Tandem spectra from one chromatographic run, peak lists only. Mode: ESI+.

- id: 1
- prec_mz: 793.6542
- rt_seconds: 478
# m/z,relative abundance
87.0432,4.5
98.9849,5.9
107.0836,3.8
117.0883,6.8
122.1022,2.9
129.0721,3.0
135.1164,4.0
165.0578,2.5
171.1410,2.1
172.1373,2.5
173.1552,2.4
175.1348,3.1
184.0756,2.2
227.1979,4.2
233.1766,4.3
247.2049,1.9
267.1748,2.5
272.6968,2.2
283.2592,3.7
285.2718,2.0
288.6873,2.4
311.2965,5.1
312.2967,2.6
355.3642,2.8
357.3188,7.4
387.3087,2.3
395.3601,2.2
445.2834,1.9
531.2444,2.0
556.6339,2.1
789.6010,4.0
790.6108,2.7
791.4243,2.9
791.4850,5.1
791.5380,6.8
793.6558,100.0
END

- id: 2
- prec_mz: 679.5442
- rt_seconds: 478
# m/z,relative abundance
79.0581,6.4
83.0838,11.2
87.0434,9.1
89.0581,11.1
98.9869,9.9
109.0983,5.8
116.0575,6.6
117.0940,11.5
123.1155,7.9
135.1113,5.7
137.1051,6.9
144.0997,5.6
162.1382,7.2
163.0734,5.7
173.0214,5.6
199.1344,12.7
219.1779,5.1
226.1735,5.6
255.2105,5.3
261.1299,5.4
266.2879,13.4
283.2804,5.3
308.2915,17.9
312.2946,10.2
326.3056,10.4
327.3009,6.6
339.3338,6.6
354.3450,5.1
358.2841,8.4
503.4091,6.8
520.5094,14.8
521.5219,8.4
538.5172,100.0
539.5154,32.5
540.5294,5.4
677.4400,12.2
END

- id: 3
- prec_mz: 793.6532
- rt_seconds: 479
# m/z,relative abundance
81.0691,3.3
98.9842,5.0
99.0846,2.6
109.1028,2.5
115.0783,3.5
117.0906,5.1
159.1436,2.4
175.1325,3.9
185.1532,2.0
191.1826,2.3
203.1784,3.4
207.2089,2.1
215.1278,3.1
215.1729,2.2
227.2038,7.6
233.1735,3.0
261.1769,1.9
283.2655,9.0
311.2910,4.4
312.2913,2.4
339.3270,5.8
356.2986,3.5
356.3766,2.5
357.2424,2.4
357.3163,3.3
364.3645,4.7
435.3607,2.1
489.2460,2.2
494.0042,2.1
497.4265,2.2
672.4407,1.8
789.5861,3.6
790.5522,2.8
790.6078,5.7
791.5646,3.5
793.6506,100.0
END

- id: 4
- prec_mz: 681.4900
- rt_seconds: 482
# m/z,relative abundance
81.0684,5.6
83.0853,2.8
95.0833,5.4
97.1104,2.7
98.9865,3.1
115.0827,3.7
119.0882,3.0
124.1261,3.3
131.0888,2.7
161.1225,2.8
184.1667,4.9
207.2162,3.9
227.1703,2.7
266.2838,4.0
285.2551,3.1
308.2964,4.3
311.3005,8.4
312.2908,3.8
339.3249,14.0
340.3356,3.8
359.2825,3.6
397.2172,3.1
397.3363,3.0
443.9643,4.0
467.3190,2.7
502.4954,4.0
506.4500,2.9
520.5139,5.5
521.5094,5.6
538.5201,54.6
539.5205,14.9
540.5244,4.3
567.3454,2.6
632.4071,3.9
678.9487,2.8
681.4884,100.0
END

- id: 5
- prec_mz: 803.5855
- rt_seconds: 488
# m/z,relative abundance
89.0628,0.6
98.9859,1.1
101.0993,0.6
109.0990,0.7
117.0892,1.7
143.0836,0.7
157.1140,0.6
176.1075,0.7
209.1115,1.4
214.1173,0.7
232.1170,0.9
259.1660,0.7
283.2614,1.0
308.2976,0.7
311.2945,0.6
332.2194,1.1
365.3046,1.2
367.2966,1.2
367.3548,2.3
368.3638,4.7
369.3226,1.7
369.3632,1.3
370.3213,0.8
371.3344,3.2
605.4871,0.7
613.3745,0.7
632.1559,0.7
687.5198,1.2
715.0266,0.7
782.5933,1.0
799.5005,0.6
799.6362,1.2
800.1260,0.8
800.6307,2.2
801.5647,1.1
803.5848,100.0
END

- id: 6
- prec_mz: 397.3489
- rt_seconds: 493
# m/z,relative abundance
81.0712,15.3
83.0875,9.4
95.0881,7.6
97.0982,22.4
107.0844,22.1
109.1014,19.5
115.0550,11.3
115.0735,8.5
122.1041,7.4
137.1397,10.2
138.1323,10.2
145.0726,12.2
149.1348,16.7
151.1492,9.1
152.8086,5.7
167.1753,8.2
188.7789,6.5
199.0708,9.6
209.1960,10.8
213.1326,14.2
229.0673,5.7
243.1171,11.6
266.1983,7.6
275.2688,8.2
281.2192,9.4
290.2021,5.1
295.2107,6.5
311.2952,6.8
312.2382,5.7
323.2671,9.4
337.3317,7.1
381.3758,9.1
395.0921,8.5
395.2358,4.8
395.3358,68.0
397.3495,100.0
END

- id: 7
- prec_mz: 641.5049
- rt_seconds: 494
# m/z,relative abundance
83.0863,32.7
95.0864,20.3
97.1019,17.6
106.0494,45.9
109.0998,11.9
116.0349,7.5
121.1005,10.2
123.1181,11.9
125.1329,9.3
135.1150,12.2
137.1352,7.7
145.0597,41.0
149.1299,8.1
171.0456,8.3
175.1055,7.8
237.2215,21.2
238.2176,11.4
255.2365,8.3
266.2478,12.2
294.2423,100.0
295.2475,28.9
308.2569,17.9
311.3027,7.2
312.2542,32.2
326.2655,8.1
328.1482,7.1
330.2583,16.6
331.2705,7.1
381.2853,22.1
382.2840,7.7
399.2854,19.1
401.4109,21.7
459.4476,8.3
623.4883,18.5
638.4831,7.7
641.4962,11.9
END

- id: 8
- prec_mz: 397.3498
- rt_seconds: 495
# m/z,relative abundance
79.0518,10.8
83.0844,6.0
95.0867,15.4
96.0862,6.9
97.0997,9.3
105.0408,13.3
105.0754,10.2
109.0135,8.1
110.1046,13.0
123.1194,13.3
128.0607,8.4
137.1304,8.1
144.0777,10.5
153.1228,9.0
159.1204,6.9
161.0973,19.6
165.1020,12.6
183.9738,6.0
193.1844,8.4
200.1214,9.6
234.1993,14.8
265.2522,19.3
272.1424,6.9
282.1276,7.8
282.2177,10.8
284.2469,7.5
335.2267,10.8
344.2928,6.6
345.3640,16.3
347.3510,8.1
380.3878,8.4
395.1666,11.7
395.2772,8.1
395.3352,100.0
395.3907,7.8
397.3528,62.4
END

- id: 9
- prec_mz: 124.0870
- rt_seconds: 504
# m/z,relative abundance
80.0494,14.6
81.0691,15.4
124.0889,100.0
END

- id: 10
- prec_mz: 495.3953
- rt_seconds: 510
# m/z,relative abundance
98.9840,100.0
116.9960,9.2
187.0366,10.2
267.1729,4.6
453.3349,13.7
495.4010,11.2
END

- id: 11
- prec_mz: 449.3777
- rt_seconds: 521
# m/z,relative abundance
81.0676,16.8
93.0711,7.8
98.9834,95.3
105.0674,9.9
107.0794,7.6
116.9939,17.5
121.0977,10.8
123.0796,13.5
123.1158,16.6
133.1051,15.0
134.1025,7.8
135.1197,15.7
148.0841,10.3
149.1373,9.0
175.0581,16.4
175.1483,9.9
177.0726,12.6
177.1609,12.8
185.1294,9.9
190.0878,7.4
190.1204,16.1
192.0966,11.0
193.1925,8.7
197.1280,7.2
203.1812,14.1
205.1200,10.1
324.9809,7.2
327.3070,13.0
331.2389,8.1
331.2662,8.7
365.3064,10.5
397.3984,8.3
429.3695,10.1
431.7900,7.0
447.3635,79.4
449.3777,100.0
END

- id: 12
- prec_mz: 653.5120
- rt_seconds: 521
# m/z,relative abundance
81.0687,4.5
109.1013,4.8
123.0831,5.3
133.0963,6.3
135.1163,8.1
139.1143,4.1
143.0864,6.9
145.1013,10.2
149.1315,5.7
163.1475,6.7
173.1371,4.9
185.1331,5.9
199.1516,6.6
213.1660,5.3
245.1503,8.7
294.2372,5.5
308.2614,4.3
309.2573,28.7
310.2565,6.0
311.2946,15.6
337.2527,27.9
338.2576,4.8
355.2610,100.0
356.2664,21.8
373.2723,13.7
473.4349,4.6
617.4856,5.4
618.5064,4.1
END

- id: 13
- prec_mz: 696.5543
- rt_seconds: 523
# m/z,relative abundance
76.0388,8.3
81.0688,4.4
85.0642,9.1
133.1005,10.8
147.1189,6.7
149.1344,8.5
158.0793,7.4
159.1180,5.4
161.1333,10.4
173.1364,5.0
175.1464,11.0
177.1245,6.7
187.1467,5.5
189.1625,4.5
201.1642,26.1
203.1776,5.3
211.1429,6.9
215.1769,13.3
255.2357,6.7
266.2872,4.0
267.1698,4.7
282.2794,9.5
283.2824,7.2
311.2922,8.7
312.2981,4.9
339.2666,7.0
414.3019,100.0
415.3056,20.9
416.3102,7.7
552.5375,25.4
553.5414,11.5
END

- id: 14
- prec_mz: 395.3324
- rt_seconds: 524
# m/z,relative abundance
81.0715,10.2
83.0867,8.4
93.0745,14.0
95.0881,7.4
97.1007,7.7
99.0403,7.4
99.1163,10.0
123.0767,6.7
131.0791,11.2
133.0980,5.1
142.0777,5.1
149.1295,5.8
155.0890,12.8
158.1920,5.3
159.0814,7.2
169.1054,10.2
173.1321,6.0
177.1639,6.3
183.1009,6.5
188.1198,8.4
199.1753,6.0
205.1014,5.8
229.1977,7.0
237.1641,8.6
268.1789,8.1
271.1588,10.0
271.2110,14.4
294.2345,6.5
313.2855,7.4
324.2616,5.3
367.2458,9.1
375.3052,11.2
393.2323,15.3
393.3146,7.4
393.4093,7.0
395.3337,100.0
END

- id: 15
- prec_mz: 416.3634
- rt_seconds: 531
# m/z,relative abundance
123.0796,15.6
137.0610,4.8
150.0696,12.7
151.0751,100.0
152.0780,11.2
163.0734,4.1
177.0929,7.3
191.1056,18.3
205.1225,5.3
414.3030,4.8
414.3846,9.0
416.3666,65.7
END

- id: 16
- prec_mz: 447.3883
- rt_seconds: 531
# m/z,relative abundance
82.9896,83.1
85.1005,43.3
89.0698,23.4
91.0560,26.8
97.1025,39.4
98.9866,42.9
99.1153,18.2
100.1241,18.6
109.0663,16.4
110.0336,24.2
111.1176,16.4
116.9977,17.7
119.0888,22.1
121.0735,22.9
123.1188,25.1
124.0573,18.2
132.1390,26.0
135.0821,28.6
139.0738,32.0
149.0473,21.6
162.1388,22.5
163.0759,64.5
165.0899,82.7
177.1323,16.9
183.1150,18.6
186.1452,16.4
191.1048,19.0
201.0900,18.2
209.1352,26.8
244.1410,16.9
416.3543,29.9
429.3765,100.0
430.3757,24.7
445.2290,19.0
445.3495,41.5
445.3808,29.4
END

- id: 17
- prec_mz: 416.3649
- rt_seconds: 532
# m/z,relative abundance
122.0723,3.6
123.0798,6.3
135.0800,3.9
150.0679,9.0
151.0754,71.0
152.0803,11.2
177.0908,7.0
191.1063,14.0
205.1225,3.7
416.3650,100.0
END

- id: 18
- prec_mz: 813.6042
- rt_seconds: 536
# m/z,relative abundance
81.0701,1.1
95.0863,0.9
97.1004,1.1
117.0899,1.5
151.0767,1.0
206.1348,1.4
227.1989,2.4
228.2055,1.9
255.2313,1.6
283.2605,3.5
284.2628,1.9
311.2903,1.2
404.1927,1.7
405.2076,1.8
419.2269,2.4
433.2014,1.3
433.2440,1.6
434.2050,1.5
434.2450,1.7
435.2488,2.4
447.2142,2.3
447.2531,1.0
461.2358,1.0
507.2791,1.5
511.5305,0.9
534.2596,2.6
535.2708,9.4
536.2722,3.3
537.2783,1.8
557.3650,1.1
613.4244,1.2
636.5877,1.4
654.6040,1.6
809.6517,2.2
810.6619,3.0
813.6070,100.0
END

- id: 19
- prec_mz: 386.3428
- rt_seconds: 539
# m/z,relative abundance
81.0691,1.0
97.0638,1.2
109.0649,2.1
133.0673,1.1
174.0920,3.2
179.1421,1.3
186.0932,2.6
187.0997,2.3
202.1216,1.5
203.1275,1.3
214.1249,1.4
227.1293,2.4
228.1457,1.1
229.1525,1.1
230.1491,3.0
231.1666,3.0
232.1717,1.1
242.1549,2.3
244.1661,3.3
258.1859,1.6
339.3502,1.1
340.2588,1.8
354.2765,5.1
355.2881,3.1
356.2986,3.9
357.2948,2.9
370.3106,25.1
370.4184,1.1
371.3139,10.0
372.3197,2.6
386.3412,100.0
END

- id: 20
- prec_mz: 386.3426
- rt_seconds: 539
# m/z,relative abundance
93.0691,0.9
105.0707,1.1
109.0662,1.3
134.1006,0.9
135.1247,1.3
169.0397,0.9
174.0905,1.3
186.0890,2.1
187.1527,1.0
202.1216,1.2
203.1635,1.2
204.0835,1.1
213.1256,0.9
216.1351,1.1
229.1403,1.9
230.1588,2.9
231.1645,2.0
242.1540,3.7
244.1631,1.3
257.1786,1.5
258.1896,1.8
306.9639,0.9
314.2525,0.9
337.9652,1.2
338.3516,1.1
340.2623,1.9
340.2939,1.0
354.2793,6.4
355.2941,2.9
356.2955,1.5
357.3002,1.8
370.3127,20.2
371.3145,9.3
372.3227,1.9
384.3519,1.4
386.3426,100.0
END

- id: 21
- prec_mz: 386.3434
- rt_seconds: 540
# m/z,relative abundance
85.0312,1.4
109.0668,1.1
114.0955,1.7
121.1028,1.6
125.0953,1.1
144.0968,1.2
174.1029,1.1
174.1266,1.8
195.8638,1.5
202.1238,1.1
203.1262,1.1
217.1441,1.6
225.1270,1.2
228.1362,1.1
230.1570,3.4
231.2097,1.1
232.8536,1.2
242.1612,1.5
245.1751,1.5
286.1636,1.2
286.2198,2.2
291.2574,1.7
294.3152,3.0
314.2668,1.8
338.3399,2.6
339.3295,1.2
340.2577,1.2
340.2779,2.0
341.2741,2.3
354.2805,1.5
356.2966,5.2
370.3120,27.2
371.3119,8.3
372.3231,2.8
378.2901,1.4
386.3412,100.0
END

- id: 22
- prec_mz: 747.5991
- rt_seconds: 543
# m/z,relative abundance
94.0283,6.2
97.1035,5.1
108.0803,4.2
109.1017,6.0
113.0562,4.6
144.0581,6.1
148.1013,5.4
149.1365,4.8
159.1205,6.0
166.1347,4.4
175.0955,4.6
175.1384,15.0
176.0830,4.5
181.1003,5.5
199.1680,77.8
200.1715,7.8
218.0293,5.1
227.2001,80.3
228.2024,36.9
229.2122,5.7
243.1468,5.3
254.0325,4.2
255.2309,79.1
256.2357,13.0
265.2192,5.1
283.2639,100.0
284.2692,16.5
306.2806,18.2
308.2979,11.9
311.2925,89.1
312.2994,24.5
339.2824,5.0
411.2611,5.5
415.3523,5.0
713.5294,4.3
744.6567,5.7
END

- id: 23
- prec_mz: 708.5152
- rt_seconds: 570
# m/z,relative abundance
81.0728,4.2
251.0485,16.3
252.0583,5.1
307.1132,8.9
327.0820,35.3
383.1415,22.2
384.1453,6.2
439.2033,40.4
440.2147,9.0
495.2672,78.2
496.2829,13.0
497.2673,5.9
551.3295,23.1
552.3378,10.4
607.3969,24.6
608.4004,13.7
663.4567,100.0
664.4578,48.6
665.4598,6.0
708.5057,13.0
END

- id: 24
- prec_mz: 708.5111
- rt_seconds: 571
# m/z,relative abundance
147.1162,4.8
251.0457,12.0
307.1104,5.8
327.0743,36.5
383.1411,26.8
384.1476,8.6
439.2011,49.1
440.2103,12.8
495.2683,79.7
496.2747,22.6
497.2773,8.1
551.3272,17.2
552.3311,6.9
553.3356,4.1
607.3834,21.3
608.4001,4.9
663.4551,100.0
664.4620,33.1
665.4642,4.5
END

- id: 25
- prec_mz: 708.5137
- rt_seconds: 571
# m/z,relative abundance
175.0128,6.3
251.0456,10.9
308.1235,4.4
327.0760,18.4
328.0861,4.7
383.1407,23.2
439.2010,47.9
440.2069,10.6
495.2645,99.4
496.2661,15.8
498.2921,5.4
551.3333,11.3
552.3296,6.5
607.3835,24.1
608.3449,5.1
608.3971,6.2
663.4532,100.0
664.4613,33.1
665.4520,7.6
705.5032,6.7
706.4807,5.2
END

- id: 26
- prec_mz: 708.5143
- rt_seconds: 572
# m/z,relative abundance
147.1148,7.9
162.1228,4.7
193.1371,5.8
246.1231,7.2
251.0466,32.3
252.0405,5.6
252.0645,8.6
283.2231,7.0
283.2625,9.8
307.1153,4.7
308.2534,6.2
311.2894,9.2
317.2400,6.5
327.0795,20.7
383.1489,17.0
384.1437,4.7
439.2051,27.4
440.2044,12.8
442.2247,5.6
449.7454,4.7
495.2655,100.0
496.2734,18.8
497.2819,7.3
551.3271,24.0
552.3273,8.9
598.4955,7.8
607.3768,17.8
608.3912,14.6
611.7583,5.0
663.4532,83.0
664.4603,49.9
665.4550,17.0
687.4817,5.6
705.4370,4.7
705.4971,11.2
708.5222,6.1
END

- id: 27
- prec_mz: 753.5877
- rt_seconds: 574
# m/z,relative abundance
177.1739,0.6
178.1216,0.6
256.2399,0.9
284.2664,0.8
285.2702,0.9
424.2966,0.5
525.3746,0.6
552.3193,0.5
750.5480,0.6
750.6530,0.6
751.5748,0.6
753.5861,100.0
END

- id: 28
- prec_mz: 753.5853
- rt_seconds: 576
# m/z,relative abundance
255.2254,0.9
256.2343,0.7
283.2630,0.7
284.2602,0.5
311.2975,1.2
749.6381,0.5
750.6227,0.6
753.5837,100.0
END

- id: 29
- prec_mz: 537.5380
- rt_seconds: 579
# m/z,relative abundance
81.0722,6.9
89.0576,4.7
95.0908,6.1
102.1301,4.4
119.0861,4.9
135.1149,5.3
159.1167,7.0
171.1137,4.3
214.1691,4.7
280.2612,5.4
281.2976,32.7
282.2798,100.0
282.8781,5.8
283.2866,15.0
284.2852,5.0
298.2527,4.6
299.3051,55.1
300.3083,7.6
312.3198,5.5
348.9438,4.3
535.3135,6.2
537.5358,37.1
END

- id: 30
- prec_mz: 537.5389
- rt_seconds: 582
# m/z,relative abundance
254.2463,4.6
281.2956,11.2
282.2802,100.0
283.2847,17.0
299.3072,46.9
300.3054,6.3
537.5367,35.5
END

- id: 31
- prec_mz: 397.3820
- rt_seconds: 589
# m/z,relative abundance
79.0554,13.4
81.0705,25.0
95.0844,9.2
105.0707,8.4
109.1038,6.7
131.0832,8.2
133.1004,11.6
135.1165,15.6
147.1154,26.7
149.1292,8.2
151.1461,7.4
161.1306,30.7
161.1787,5.9
163.1434,10.2
179.1703,6.4
186.1338,6.4
189.1705,11.1
193.1931,6.2
217.1861,5.7
221.2151,8.4
229.2002,7.2
249.2563,8.2
257.2212,7.4
258.2297,10.4
261.0967,3.7
261.2552,9.2
275.2733,6.7
291.2950,7.9
301.2832,11.4
317.8862,3.7
397.3874,100.0
END

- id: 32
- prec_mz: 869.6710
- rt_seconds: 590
# m/z,relative abundance
112.1232,0.6
152.0599,0.6
256.2313,0.6
283.2589,4.3
284.2358,0.7
284.2681,2.4
285.2749,0.5
299.2419,0.5
311.2966,0.6
314.3008,0.6
328.2783,0.6
531.4099,0.5
613.4276,0.8
614.4378,1.0
753.1003,0.5
824.1246,0.8
865.7103,2.5
866.7145,1.5
867.3273,0.8
869.6689,100.0
END

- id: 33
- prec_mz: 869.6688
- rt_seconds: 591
# m/z,relative abundance
283.2620,3.8
284.2654,3.1
312.2668,0.6
575.2157,0.5
613.4319,1.9
865.7150,1.6
866.7173,0.6
867.6542,0.6
869.6697,100.0
END

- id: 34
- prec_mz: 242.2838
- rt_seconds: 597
# m/z,relative abundance
84.0874,10.4
93.3742,14.1
242.2802,100.0
END

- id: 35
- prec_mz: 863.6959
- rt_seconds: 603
# m/z,relative abundance
95.0834,5.2
117.0890,4.2
135.1165,4.2
163.1504,4.6
197.0808,65.1
198.0822,8.2
235.0981,7.0
255.2311,21.8
283.2628,100.0
284.2676,13.9
311.2955,18.2
312.2969,6.2
863.6910,14.1
END

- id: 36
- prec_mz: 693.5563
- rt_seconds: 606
# m/z,relative abundance
81.0695,4.7
266.2874,6.7
282.2771,6.4
308.2878,6.4
326.3011,11.6
327.2943,4.1
516.5112,4.3
534.5162,6.1
535.5305,5.4
552.5365,100.0
553.5398,50.0
554.5483,8.0
END

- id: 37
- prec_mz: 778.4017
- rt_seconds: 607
# m/z,relative abundance
86.0616,10.1
122.0595,44.9
125.0016,7.2
140.0759,7.6
150.1310,7.2
153.0755,8.0
184.0365,12.1
188.0904,54.7
189.1022,8.0
202.0239,10.7
220.0308,17.1
243.0312,7.0
283.8321,8.4
286.0726,21.8
298.0736,7.2
304.0599,8.0
304.0915,8.8
305.0774,7.8
364.0811,100.0
365.0615,8.2
394.0969,24.7
412.0986,41.0
447.2950,10.1
448.1210,8.0
499.1322,7.0
693.9837,9.7
694.3665,29.8
694.4790,9.1
695.3646,13.2
724.3702,7.2
725.3868,15.4
742.3739,15.4
743.3849,12.6
760.3861,16.7
761.3912,7.8
778.4039,58.7
END

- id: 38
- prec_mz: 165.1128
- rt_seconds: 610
# m/z,relative abundance
83.0622,11.5
103.0795,13.7
107.0614,12.2
120.0005,15.6
124.0859,16.7
125.0807,20.4
147.0921,5.2
148.0827,19.3
165.1139,100.0
END

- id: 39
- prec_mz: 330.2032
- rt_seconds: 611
# m/z,relative abundance
84.0774,9.9
86.0618,5.7
89.9710,6.9
107.0580,7.8
110.9981,10.4
124.0876,100.0
125.0876,18.0
148.0813,11.3
165.1157,35.2
166.0886,8.0
186.8719,9.5
190.0928,8.0
192.9333,6.1
195.1418,5.0
207.1249,92.2
220.8820,7.8
228.9329,5.9
230.1345,16.3
231.1278,19.2
279.9711,7.3
303.9164,7.3
328.2186,4.3
END

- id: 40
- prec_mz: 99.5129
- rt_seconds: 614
# m/z,relative abundance
74.9371,5.6
82.9369,7.2
83.9970,7.6
85.9435,8.7
87.0051,6.4
88.0067,18.7
89.9520,5.4
91.9663,5.4
92.9469,4.8
96.0090,18.5
97.0099,100.0
END

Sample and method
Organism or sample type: Homo sapiens
Instrument: maXis
Preparation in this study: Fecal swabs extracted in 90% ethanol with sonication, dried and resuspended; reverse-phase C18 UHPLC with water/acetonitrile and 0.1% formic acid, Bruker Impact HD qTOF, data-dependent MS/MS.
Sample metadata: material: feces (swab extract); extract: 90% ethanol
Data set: AMG 500 09202016
Repository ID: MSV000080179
